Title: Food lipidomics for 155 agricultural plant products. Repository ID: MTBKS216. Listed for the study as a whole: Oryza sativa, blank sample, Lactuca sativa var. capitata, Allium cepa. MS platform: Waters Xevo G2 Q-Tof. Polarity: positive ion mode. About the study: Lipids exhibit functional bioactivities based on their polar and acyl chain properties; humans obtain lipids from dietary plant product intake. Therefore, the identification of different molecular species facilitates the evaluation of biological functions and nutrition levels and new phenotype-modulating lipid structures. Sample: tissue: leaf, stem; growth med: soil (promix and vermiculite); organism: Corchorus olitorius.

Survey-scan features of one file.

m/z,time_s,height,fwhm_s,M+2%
714.5004,437,1.1e3,5,-
759.5668,437,8.9e2,3,-
740.7121,437,7.0e2,2,-
747.5884,437,5.9e2,2,-
1445.0173,437,4.8e2,7,-
1054.8714,437,4.7e2,8,-
757.5605,437,4.5e2,6,-
907.5187,437,4.3e2,5,-
533.5307,437,3.9e2,3,-
887.7285,437,3.7e2,4,-
301.2170,437,3.4e2,5,-
878.7173,437,1.1e3,4,-
564.5391,437,9.5e2,8,-
190.9569,437,6.1e2,3,-
129.1028,437,4.9e2,13,-
863.6153,437,9.4e2,4,-
716.5279,437,6.6e2,3,-
900.7386,437,5.5e2,4,-
695.4572,437,5.5e2,24,-
1451.9630,437,4.1e2,3,-
898.7377,438,5.4e2,4,-
651.3965,438,4.7e2,4,-
983.2713,438,4.2e2,4,-
873.5890,439,7.7e2,4,-
878.7506,439,7.3e2,5,-
125.1071,439,5.4e2,5,-
543.4906,439,4.6e2,3,-
534.4252,439,4.5e2,3,-
894.5487,439,1.1e3,3,-
917.0415,439,5.1e2,5,-
887.7121,439,4.2e2,5,-
167.0313,439,4.2e2,2,-
693.4517,439,4.0e2,4,-
764.6873,439,3.6e2,2,-
1452.0027,439,5.3e2,2,-
1470.9987,439,4.9e2,4,-
199.1664,439,4.6e2,4,-
864.6322,440,5.5e2,4,-
673.4693,440,4.7e2,4,-
575.4978,440,4.1e2,4,-
1080.9197,440,1.4e3,6,-
1443.0041,440,1.3e3,7,-
915.5339,440,8.2e2,5,-
781.5619,440,4.5e2,2,-
170.1306,440,1.3e3,8,-
756.5308,440,8.9e2,2,-
716.4947,440,7.4e2,2,-
279.1634,440,6.8e2,2,-
1453.0008,440,4.4e2,2,-
841.7250,440,3.6e2,4,-
599.5036,440,3.4e2,3,-
1003.8526,440,9.3e2,3,-
886.7248,440,7.7e2,5,-
1005.8359,440,3.6e2,6,-
715.5186,441,6.8e2,5,-
1464.9704,441,6.7e2,3,-
155.1189,441,5.6e2,4,-
139.1233,441,4.8e2,16,-
908.5153,441,3.5e2,5,-
1003.8375,441,9.0e2,7,-
873.5782,441,8.6e2,4,-
1079.9199,441,6.6e2,5,-
760.5832,441,6.3e2,8,-
1081.8961,441,4.7e2,3,-
1004.8586,441,9.0e2,4,-
782.5471,441,6.3e2,4,-
1450.9760,441,4.6e2,1,-
1090.8878,441,4.4e2,2,-
688.6654,441,3.6e2,2,-
1040.8873,442,1.0e3,14,-
782.5803,442,7.2e2,2,-
908.7693,442,6.5e2,2,-
699.4901,442,3.5e2,2,-
909.5333,442,3.4e2,3,-
1470.0256,442,1.5e3,9,-
748.6095,442,1.0e3,7,-
894.5638,442,8.7e2,2,-
691.5100,442,7.5e2,4,-
1081.9373,442,5.3e2,4,-
786.6050,442,4.6e2,4,-
1465.0270,442,4.1e2,2,-
890.5500,442,7.1e2,4,-
142.1253,442,4.6e2,3,-
710.4721,442,4.2e2,20,-
812.6528,442,4.1e2,3,-
713.4830,442,3.5e2,3,-
563.5452,442,1.3e3,2,-
171.1507,442,7.2e2,4,-
868.7044,442,6.9e2,2,-
907.7452,442,6.1e2,9,-
1004.8413,442,5.8e2,3,-
780.5615,442,4.5e2,2,-
498.5230,443,8.3e2,5,-
692.5207,443,5.4e2,3,-
909.7806,443,4.6e2,2,-
1472.0202,443,3.7e2,8,-
129.1069,443,3.4e2,2,-
893.5364,443,1.2e3,12,-
183.1467,443,6.3e2,11,-
1452.9917,443,4.4e2,1,-
1021.8400,443,4.4e2,1,-
908.7481,443,7.7e2,1,-
926.7513,443,7.4e2,4,-
756.5521,443,7.3e2,14,-
740.6645,443,6.2e2,10,-
392.2837,443,5.2e2,3,-
1066.9135,443,4.1e2,4,-
155.1173,443,5.7e2,2,-
301.2157,443,4.4e2,3,-
207.1595,443,4.0e2,5,-
279.1561,444,6.8e2,2,-
338.3394,444,6.5e2,13,-
499.5266,444,4.3e2,3,-
760.5582,444,4.1e2,4,-
1473.9569,444,3.7e2,3,-
142.1214,444,3.4e2,4,-
149.0233,444,9.7e2,63,-
427.3792,444,5.3e2,4,-
1081.9228,444,3.7e2,2,-
698.6021,445,1.2e3,5,-
921.3188,445,1.1e3,3,-
926.7445,445,6.0e2,16,-
614.5789,445,5.2e2,9,-
1079.9084,445,4.6e2,8,-
718.5389,445,3.4e2,4,-
1470.0199,446,1.3e3,9,-
936.7874,447,1.1e3,6,-
689.4941,447,1.1e3,24,-
898.7168,447,7.5e2,10,-
691.5035,447,7.5e2,13,-
891.5508,447,4.2e2,8,-
156.1337,447,4.0e2,10,-
217.1955,449,1.6e3,6,-
189.1629,449,1.5e3,9,-
712.4825,449,1.3e3,6,-
149.1325,449,1.3e3,8,-
111.0908,449,9.8e2,19,-
409.3803,449,9.1e2,12,-
715.5081,449,8.7e2,22,-
135.1175,449,6.6e2,6,-
786.5927,449,5.9e2,18,-
137.1326,449,5.6e2,9,-
151.1231,449,5.4e2,15,-
913.7476,449,4.9e2,7,-
713.4997,449,4.3e2,9,-
855.7330,451,8.9e2,9,-
1445.0142,451,7.1e2,14,-
123.1161,451,6.3e2,9,-
1444.0316,451,5.2e2,11,-
926.7654,451,4.9e2,10,-
717.5386,451,4.6e2,10,-
916.7878,453,1.5e3,7,-
147.9317,453,1.4e3,41,-
917.8022,453,1.1e3,7,-
834.7641,453,9.8e2,8,-
691.5147,453,8.2e2,20,-
1419.0251,453,5.4e2,11,-
718.5528,453,4.0e2,9,-
881.7383,454,1.4e3,6,-
595.4962,454,7.3e2,9,-
759.5609,454,5.9e2,14,-
1449.9819,454,5.0e2,10,-
544.4961,454,5.0e2,8,-
171.1381,454,4.5e2,14,-
922.7721,454,4.3e2,9,-
128.1120,454,3.9e2,12,-
1008.8406,455,1.3e3,16,-
893.5460,455,1.0e3,14,-
712.4918,455,9.8e2,14,-
190.9579,455,7.8e2,21,-
876.8038,455,4.0e2,10,-
907.5380,455,3.7e2,8,-
786.6191,456,9.5e2,12,-
745.5966,456,4.0e2,8,-
538.5485,456,3.7e2,6,-
149.9316,457,1.6e3,8,-
147.9284,457,1.4e3,10,-
716.5191,457,1.2e3,37,-
551.4213,457,1.0e3,12,-
190.9547,457,9.9e2,14,-
391.3368,457,8.0e2,20,-
759.5727,457,7.6e2,22,-
580.6038,457,6.8e2,6,-
692.5116,457,6.3e2,47,-
1468.0050,457,6.1e2,7,-
780.5520,457,5.7e2,16,-
579.4134,457,5.3e2,12,-
167.0339,457,4.7e2,11,-
643.4400,457,4.5e2,12,-
569.4356,457,4.3e2,11,-
1179.7875,458,1.6e3,6,-
445.3823,458,1.2e3,7,-
540.4606,458,1.2e3,7,-
595.4517,458,9.9e2,11,-
188.9586,458,9.4e2,22,-
597.4217,458,7.5e2,10,-
1471.0527,458,6.9e2,10,-
171.1468,458,6.2e2,15,-
555.4537,458,3.7e2,18,-
391.2836,460,1.5e3,38,-
782.5698,460,9.1e2,8,50
765.6319,460,7.3e2,14,-
793.7046,460,6.2e2,8,-
673.4794,460,5.1e2,21,-
810.7508,461,1.6e3,9,-
654.6179,461,7.9e2,9,-
912.7875,461,6.1e2,7,-
536.3487,461,5.2e2,10,-
561.4990,461,4.9e2,17,-
873.7100,461,4.8e2,11,-
718.5274,461,4.4e2,11,-
760.5937,461,4.4e2,10,-
890.0504,461,4.0e2,11,-
149.1346,461,3.8e2,6,-
711.4755,461,3.4e2,13,-
964.8132,463,9.6e2,6,-
443.3718,463,7.1e2,11,-
895.5667,463,6.0e2,23,-
139.1263,463,3.7e2,40,-
908.7636,465,1.1e3,7,-
965.7985,465,9.4e2,6,-
171.1505,465,7.0e2,14,-
1010.8395,466,1.5e3,11,-
894.5350,466,1.1e3,6,-
713.5005,467,4.9e2,13,-
575.4988,467,4.3e2,13,-
536.2973,467,4.2e2,6,-
199.1696,467,3.7e2,35,-
922.7617,468,1.4e3,4,-
718.5383,468,3.9e2,21,-
114.0942,468,3.8e2,11,-
170.1301,469,1.4e3,31,-
691.5219,469,6.1e2,6,-
1052.8520,469,5.9e2,8,-
125.1080,470,4.8e2,17,-
717.5329,470,3.9e2,8,-
923.5630,470,3.8e2,8,-
1466.9798,470,3.4e2,14,-
819.7155,470,3.4e2,10,-
688.4955,471,1.5e3,6,-
845.7355,471,1.4e3,8,-
994.8583,471,1.1e3,9,-
409.3836,471,8.6e2,10,-
907.5215,471,5.6e2,13,-
710.4866,471,4.3e2,11,-
301.2207,471,4.0e2,11,-
205.1234,471,3.9e2,10,-
1010.8588,471,3.8e2,11,-
693.4507,471,3.4e2,18,-
217.1965,472,9.8e2,7,-
599.4751,472,8.2e2,7,-
873.5761,472,6.9e2,7,-
747.6164,472,6.7e2,12,-
780.5645,472,5.5e2,13,-
183.1482,472,5.4e2,25,-
599.5049,472,4.0e2,14,-
757.5451,472,3.7e2,10,-
692.5232,475,6.3e2,11,-
745.5867,476,7.0e2,11,-
155.1208,476,4.0e2,25,-
1469.0276,476,3.6e2,7,-
876.7165,478,1.1e3,6,-
338.3407,478,5.6e2,14,-
745.6023,478,3.9e2,10,-
941.8035,479,1.5e3,7,-
884.7556,479,1.1e3,16,-
758.5432,479,7.5e2,9,-
171.1437,479,4.5e2,19,-
1012.8562,480,1.6e3,5,-
926.8057,480,1.3e3,10,-
1026.8604,480,6.9e2,5,-
952.8013,480,6.3e2,8,-
833.7268,480,6.0e2,4,-
918.7089,480,5.0e2,7,-
910.7880,482,1.5e3,5,-
872.5664,482,1.2e3,8,-
968.8052,482,7.7e2,11,-
695.4500,482,4.4e2,15,-
673.4621,482,3.9e2,12,-
794.7216,483,1.3e3,10,-
832.7347,483,8.7e2,7,-
1038.8708,483,8.1e2,11,-
1078.8829,483,4.5e2,11,-
898.5492,483,4.5e2,11,-
784.7393,483,3.8e2,4,-
207.1603,483,3.8e2,11,-
784.5804,483,3.5e2,7,-
111.0918,484,9.8e2,40,-
861.7712,484,5.0e2,8,-
1129.3265,484,4.5e2,7,-
923.8464,484,4.4e2,6,-
795.7543,484,4.2e2,16,-
857.7469,485,1.4e3,7,-
688.4860,485,1.2e3,23,-
821.7327,485,1.1e3,9,-
873.5969,485,6.6e2,5,-
853.6049,485,5.0e2,7,-
747.6002,485,4.7e2,7,-
129.1041,485,4.2e2,33,-
866.7991,486,1.3e3,6,18
894.5425,486,8.8e2,13,-
874.7151,486,7.1e2,5,-
658.6170,486,5.6e2,6,-
713.4800,486,4.8e2,6,-
950.8231,486,4.1e2,6,-
780.5548,486,4.0e2,24,-
909.8338,486,3.9e2,10,-
908.7902,486,3.8e2,4,-
780.6608,487,1.2e3,6,-
783.7116,487,1.1e3,12,-
712.4890,487,9.2e2,10,-
125.1072,487,5.1e2,7,-
695.4599,487,4.5e2,6,-
155.1146,487,4.4e2,9,-
301.2171,487,4.2e2,7,-
938.7831,487,7.7e2,4,-
573.4825,487,5.2e2,14,-
895.5321,487,5.2e2,13,-
786.5979,487,4.1e2,14,-
892.5238,487,4.0e2,10,-
190.9538,487,3.5e2,4,-
873.5629,487,3.5e2,5,-
759.5819,487,3.4e2,7,-
782.5626,488,6.8e2,10,-
926.7666,488,5.2e2,4,-
183.1525,488,5.2e2,4,-
756.5633,488,4.7e2,5,-
717.5223,488,4.3e2,7,-
756.5479,489,5.0e2,7,-
409.3860,490,9.9e2,4,-
666.6124,490,5.9e2,4,-
392.2885,490,4.7e2,4,-
884.7694,490,1.5e3,7,-
808.7358,490,1.5e3,8,-
1069.3450,490,8.2e2,4,-
171.1488,490,5.9e2,27,-
177.1617,490,5.3e2,8,-
1071.3256,490,3.9e2,4,-
796.7128,491,5.2e2,3,-
795.6041,491,3.7e2,5,-
1022.8903,491,1.5e3,8,-
794.6997,491,6.9e2,5,-
910.7914,491,6.0e2,4,-
890.5466,491,5.0e2,5,-
1064.9250,491,4.8e2,4,-
169.1335,491,1.3e3,36,-
409.3790,491,1.1e3,4,-
771.5252,491,8.4e2,5,-
170.1235,491,6.4e2,6,-
156.1398,491,5.6e2,3,-
812.6406,491,5.5e2,4,-
685.6598,491,4.4e2,6,-
837.7588,491,3.5e2,11,-
1023.8940,491,1.6e3,6,-
708.6428,491,7.0e2,4,-
710.6718,491,5.4e2,9,-
1024.8583,491,3.7e2,6,-
902.7801,492,6.0e2,4,-
709.6730,492,5.6e2,3,-
855.8116,493,1.6e3,5,-
684.6528,493,1.4e3,7,-
824.7501,493,8.1e2,11,-
948.7995,493,7.0e2,5,-
691.4923,493,6.5e2,6,-
962.8364,493,5.8e2,5,-
137.1078,493,4.2e2,10,-
902.8070,494,1.3e3,8,-
967.8181,494,9.9e2,5,-
535.4270,494,9.2e2,4,-
139.1277,494,5.7e2,6,-
826.7372,494,4.8e2,7,-
718.5153,494,4.0e2,7,-
1039.8884,495,7.0e2,4,-
946.8081,495,6.4e2,6,-
538.4400,495,4.8e2,5,-
961.8249,495,4.4e2,6,-
943.8190,496,1.4e3,5,-
893.6975,496,1.4e3,4,-
1002.8644,496,1.4e3,8,-
715.5075,496,8.7e2,7,-
929.8063,496,8.4e2,9,-
873.6380,496,6.9e2,5,-
747.6057,496,5.5e2,10,-
891.5327,496,3.8e2,7,-
956.8090,496,3.5e2,8,-
835.7567,497,6.8e2,10,-
831.7276,497,6.6e2,5,-
760.5720,497,4.9e2,9,-
986.8444,497,3.7e2,5,-
392.2850,497,3.4e2,11,-
832.7400,498,6.8e2,6,-
941.6276,498,6.5e2,6,-
155.1216,498,4.2e2,12,-
1038.8908,498,9.5e2,10,-
712.4822,498,8.5e2,12,-
833.7385,498,7.8e2,6,-
691.5104,498,7.2e2,11,-
1028.8960,498,6.0e2,5,-
942.6476,498,6.0e2,6,-
954.8157,498,5.6e2,8,-
